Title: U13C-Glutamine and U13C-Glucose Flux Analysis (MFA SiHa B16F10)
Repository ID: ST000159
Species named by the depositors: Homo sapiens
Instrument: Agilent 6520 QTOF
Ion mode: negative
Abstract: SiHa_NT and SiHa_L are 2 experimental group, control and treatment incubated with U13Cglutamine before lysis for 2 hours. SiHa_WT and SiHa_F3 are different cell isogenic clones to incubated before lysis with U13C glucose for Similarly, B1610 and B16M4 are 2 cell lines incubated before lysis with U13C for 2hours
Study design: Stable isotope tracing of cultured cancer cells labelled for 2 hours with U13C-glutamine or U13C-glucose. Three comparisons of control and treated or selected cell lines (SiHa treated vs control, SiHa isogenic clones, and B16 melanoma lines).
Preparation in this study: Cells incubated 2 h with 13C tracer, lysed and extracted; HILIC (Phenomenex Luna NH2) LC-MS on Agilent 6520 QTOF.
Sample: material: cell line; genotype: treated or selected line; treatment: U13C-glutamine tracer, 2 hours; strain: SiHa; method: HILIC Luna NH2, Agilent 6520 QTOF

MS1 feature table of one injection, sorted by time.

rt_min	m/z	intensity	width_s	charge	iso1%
13.50	483.084	1.9e3	14	-	-
13.50	334.028	1.7e3	5	-	-
13.50	117.018	1.6e3	12	-	-
13.50	329.064	1.5e3	11	-	-
13.50	508.068	1.5e3	13	-	-
13.50	706.004	1.3e3	9	-	-
13.50	686.076	1.2e3	10	-	-
13.50	682.067	1.0e3	11	-	-
13.51	461.103	2.0e3	16	1	35
13.51	482.081	1.8e3	15	-	-
13.51	526.045	1.4e3	9	-	-
13.51	463.110	1.2e3	15	-	-
13.53	348.043	2.6e3	17	-	-
13.53	509.081	2.5e3	14	-	-
13.53	460.100	1.9e3	14	-	-
13.53	478.069	1.3e3	17	1	38
13.53	259.130	1.1e3	27	-	-
13.53	485.091	9.9e2	17	-	-
13.55	520.084	1.3e3	15	-	-
13.56	497.100	2.8e3	17	1	31
13.56	541.064	1.8e3	11	-	-
13.56	700.094	1.1e3	9	-	-
13.58	521.094	1.4e3	15	-	-
13.58	353.053	1.4e3	17	-	-
13.58	696.092	1.1e3	10	-	-
13.60	523.095	2.3e3	19	-	-
13.60	518.079	1.6e3	17	-	-
13.60	130.044	1.6e3	13	-	-
13.60	346.038	1.4e3	8	-	-
13.60	341.996	1.2e3	11	-	-
13.60	545.078	1.2e3	16	-	-
13.61	233.065	3.3e3	25	-	-
13.61	514.073	1.9e3	6	-	-
13.63	228.050	2.6e3	27	-	-
13.63	502.114	1.7e3	16	-	-
13.63	492.079	1.2e3	13	-	-
13.63	715.115	1.1e3	16	-	-
13.63	546.078	1.1e3	19	-	-
13.63	544.072	1.0e3	16	-	-
13.65	129.038	2.9e3	22	-	-
13.65	524.097	2.8e3	17	1	22
13.65	285.999	1.6e3	40	-	-
13.65	522.087	1.6e3	13	-	-
13.65	710.099	1.2e3	13	-	-
13.65	506.113	1.1e3	4	-	-
13.66	324.110	2.7e3	19	-	-
13.66	208.023	2.5e3	19	-	-
13.66	172.042	1.9e3	26	-	-
13.66	517.081	1.7e3	15	-	-
13.66	501.112	1.6e3	14	-	-
13.68	528.096	2.2e3	11	-	-
13.68	324.050	1.7e3	6	-	-
13.68	184.002	1.1e3	12	-	-
13.68	734.146	9.8e2	14	-	-
13.70	344.084	2.5e3	19	-	-
13.70	541.084	2.1e3	9	-	-
13.70	130.041	1.9e3	15	-	-
13.70	380.034	1.8e3	11	-	-
13.70	157.123	1.2e3	36	-	-
13.71	341.082	2.7e3	14	-	-
13.71	705.995	2.0e3	13	-	-
13.71	120.039	1.1e3	10	-	-
13.71	734.140	1.0e3	14	-	-
13.73	102.057	2.7e3	16	-	-
13.73	536.103	2.4e3	14	-	-
13.73	363.064	2.1e3	19	-	-
13.73	528.087	2.0e3	8	-	-
13.73	358.053	1.9e3	17	-	-
13.73	511.112	1.4e3	17	-	-
13.73	558.089	1.3e3	17	1	46
13.73	751.112	1.0e3	15	1	35
13.75	555.078	2.7e3	16	-	-
13.75	170.035	2.5e3	29	-	-
13.75	106.069	2.0e3	12	-	-
13.75	543.127	1.8e3	13	-	-
13.75	380.037	1.8e3	17	-	-
13.75	516.128	1.4e3	11	-	-
13.76	255.047	2.4e3	18	-	-
13.76	729.129	1.5e3	18	1	42
13.76	347.017	1.4e3	5	-	-
13.76	531.086	1.4e3	15	-	-
13.78	291.015	1.9e3	16	-	-
13.78	211.031	1.2e3	23	-	-
13.78	189.019	1.2e3	23	-	-
13.80	560.095	2.7e3	17	1	18
13.80	565.108	1.2e3	17	-	-
13.81	341.992	1.2e3	15	-	-
13.83	169.032	3.0e3	27	-	-
13.83	409.070	1.0e3	21	-	-
13.85	283.264	1.8e3	41	-	-
13.86	858.135	2.1e3	15	1	34
13.86	832.137	1.1e3	15	-	-
13.86	399.037	1.1e3	12	-	-
13.86	209.022	1.0e3	15	-	-
13.88	836.153	3.0e3	16	1	37
13.88	853.122	2.0e3	16	1	39
13.88	417.092	1.8e3	16	-	-
13.88	439.077	1.2e3	12	-	-
13.88	470.027	1.0e3	16	-	-
13.90	853.116	1.9e3	16	1	41
